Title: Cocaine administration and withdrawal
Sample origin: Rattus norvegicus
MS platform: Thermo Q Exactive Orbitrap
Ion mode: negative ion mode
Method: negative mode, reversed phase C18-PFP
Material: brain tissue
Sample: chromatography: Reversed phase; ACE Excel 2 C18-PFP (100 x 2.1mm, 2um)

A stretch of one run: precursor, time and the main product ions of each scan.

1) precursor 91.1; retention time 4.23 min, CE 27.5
58.9[29] / 71.0[69] / 75.0[6] / 88.9[35] / 91.0[999]

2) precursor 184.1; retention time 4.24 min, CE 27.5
69.0[56] / 73.1[62] / 88.9[630] / 92.1[79] / 96.9[106] / 99.0[137] / 101.1[136] / 108.9[104] / 111.1[78] / 123.0[110] / 137.1[132] / 139.0[999] / 140.0[121] / 141.0[206] / 154.4[101] / 155.1[127] / 164.8[641] / 167.1[51]

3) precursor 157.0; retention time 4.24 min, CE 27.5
97.0[11] / 111.1[7] / 112.2[11] / 113.1[32] / 124.9[12] / 129.0[8] / 139.0[44] / 157.0[999]

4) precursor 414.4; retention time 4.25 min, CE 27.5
277.2[92] / 321.4[157] / 338.0[57] / 339.3[875] / 340.3[210] / 352.3[484] / 353.4[73] / 355.2[136] / 357.3[87] / 370.3[385] / 371.4[90] / 395.2[64] / 396.4[999] / 397.3[206]

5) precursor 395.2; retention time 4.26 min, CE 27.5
176.0[71] / 186.3[57] / 265.3[676] / 266.2[65] / 314.3[999] / 315.2[154] / 322.9[52] / 326.3[79] / 327.2[60] / 333.2[50] / 350.5[182] / 351.2[320] / 352.1[88] / 372.1[71] / 376.2[167] / 377.2[138] / 378.2[79] / 394.9[132]

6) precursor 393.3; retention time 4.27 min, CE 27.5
313.2[999] / 314.3[171] / 349.0[44]

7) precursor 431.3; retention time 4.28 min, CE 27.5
160.0[999] / 161.0[206] / 162.1[106] / 258.1[92] / 266.2[91] / 288.2[75] / 304.2[334] / 325.3[190] / 358.4[71] / 370.2[107] / 383.3[83] / 387.1[145] / 391.3[119] / 398.3[102] / 400.1[100] / 412.5[269] / 413.3[156] / 414.2[172]

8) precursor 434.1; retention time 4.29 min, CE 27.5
390.3[999]

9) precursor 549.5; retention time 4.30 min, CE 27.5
463.3[999] / 464.4[189] / 487.4[589] / 488.4[186] / 531.3[450] / 532.3[89]

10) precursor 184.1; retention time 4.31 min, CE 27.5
68.9[173] / 89.0[533] / 92.1[156] / 97.0[118] / 98.7[60] / 109.0[183] / 111.0[92] / 125.0[69] / 129.1[60] / 139.1[905] / 140.0[288] / 140.9[211] / 142.8[69] / 155.1[89] / 165.1[588] / 166.3[250] / 167.1[999] / 184.1[95]

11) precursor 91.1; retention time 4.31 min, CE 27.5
59.0[41] / 71.0[50] / 88.9[14] / 90.9[999]

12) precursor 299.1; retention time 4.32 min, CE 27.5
113.0[75] / 130.9[57] / 185.1[104] / 206.1[64] / 211.1[91] / 224.1[999] / 225.0[50] / 237.1[215] / 255.2[235] / 281.0[140] / 281.9[62] / 282.9[95]

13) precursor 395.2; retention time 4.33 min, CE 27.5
200.0[91] / 265.1[149] / 304.9[159] / 315.3[111] / 323.0[134] / 325.3[128] / 326.9[112] / 333.1[92] / 346.2[169] / 350.2[392] / 351.0[531] / 351.9[81] / 358.3[154] / 359.2[98] / 376.2[999] / 377.2[646] / 378.1[109] / 386.1[144]

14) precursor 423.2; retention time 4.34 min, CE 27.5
154.1[999] / 334.4[264] / 336.2[174] / 346.1[246] / 359.4[144] / 361.3[181] / 362.3[269] / 376.2[146] / 378.3[598] / 379.1[407] / 380.2[283] / 390.0[157] / 391.7[380] / 402.1[135] / 404.4[238] / 405.2[852] / 406.1[780] / 407.1[452]

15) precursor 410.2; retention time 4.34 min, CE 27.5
127.9[294] / 154.0[80] / 252.1[43] / 281.2[999] / 282.3[134] / 365.2[80] / 366.2[184] / 367.4[44] / 391.2[47] / 392.3[54] / 393.3[45]

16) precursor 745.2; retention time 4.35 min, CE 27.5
709.6[49] / 710.2[42] / 734.4[42] / 735.3[999]

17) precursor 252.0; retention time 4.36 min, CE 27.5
97.8[49] / 125.9[999] / 127.0[50] / 206.8[51]

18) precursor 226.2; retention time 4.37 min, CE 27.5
182.1[66] / 184.0[999] / 185.1[103]

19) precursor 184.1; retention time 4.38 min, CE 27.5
68.9[151] / 88.9[638] / 92.9[59] / 101.0[130] / 113.0[76] / 122.1[91] / 125.0[112] / 137.1[69] / 139.0[999] / 140.0[128] / 141.1[171] / 151.0[64] / 152.9[149] / 155.0[240] / 164.9[465] / 166.1[217] / 167.1[193] / 184.4[70]

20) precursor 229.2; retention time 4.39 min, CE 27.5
111.0[999] / 112.0[54] / 155.0[46] / 167.0[91] / 184.7[312] / 188.9[218]

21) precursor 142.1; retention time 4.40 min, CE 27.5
67.1[5] / 71.0[12] / 86.0[7] / 96.8[44] / 98.1[6] / 98.9[17] / 100.9[28] / 103.0[6] / 113.0[8] / 114.0[10] / 122.9[15] / 126.5[18] / 127.1[18] / 133.2[8] / 142.1[999]

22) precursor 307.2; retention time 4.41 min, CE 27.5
257.2[47] / 259.1[999] / 260.3[216] / 261.2[970] / 262.2[166] / 263.0[103] / 279.1[66] / 289.3[73]

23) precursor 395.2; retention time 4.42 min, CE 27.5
193.2[160] / 199.1[115] / 267.4[110] / 316.1[115] / 319.2[149] / 320.4[250] / 332.0[360] / 339.1[144] / 350.2[730] / 351.2[999] / 352.0[452] / 354.3[165] / 358.1[131] / 362.2[138] / 372.2[132] / 376.2[268] / 377.1[692] / 378.0[184]

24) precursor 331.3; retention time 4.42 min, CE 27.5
162.0[620] / 189.1[52] / 243.2[279] / 244.3[48] / 253.3[56] / 269.2[519] / 270.2[134] / 287.1[999] / 288.1[191] / 313.3[487] / 314.3[118]

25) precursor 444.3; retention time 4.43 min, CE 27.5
128.0[425] / 146.0[826] / 271.2[298] / 272.3[64] / 314.2[138] / 315.2[527] / 316.3[96] / 319.4[69] / 338.1[99] / 368.2[99] / 382.2[66] / 385.1[71] / 399.2[59] / 400.2[999] / 401.2[250] / 425.1[143] / 426.2[761] / 427.3[697]

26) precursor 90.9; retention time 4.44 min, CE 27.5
59.0[38] / 71.0[63] / 88.9[28] / 90.8[999]

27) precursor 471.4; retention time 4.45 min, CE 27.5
154.0[340] / 228.0[261] / 335.1[160] / 341.3[715] / 358.4[161] / 368.1[199] / 372.1[158] / 383.1[258] / 425.7[800] / 426.5[248] / 427.2[789] / 428.1[186] / 439.0[306] / 441.6[234] / 444.7[208] / 452.2[393] / 453.2[999] / 454.4[177]

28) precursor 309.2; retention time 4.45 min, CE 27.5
247.2[999] / 248.2[147] / 265.2[44] / 291.1[535] / 292.2[65]

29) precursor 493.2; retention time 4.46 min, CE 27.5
373.3[141] / 475.3[999] / 476.3[267] / 493.2[61]

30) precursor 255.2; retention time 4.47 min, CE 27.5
120.9[49] / 155.1[51] / 192.2[60] / 193.0[67] / 197.1[40] / 208.2[62] / 210.2[308] / 211.1[999] / 212.1[485] / 236.3[52] / 237.2[250] / 240.1[76] / 255.2[172]
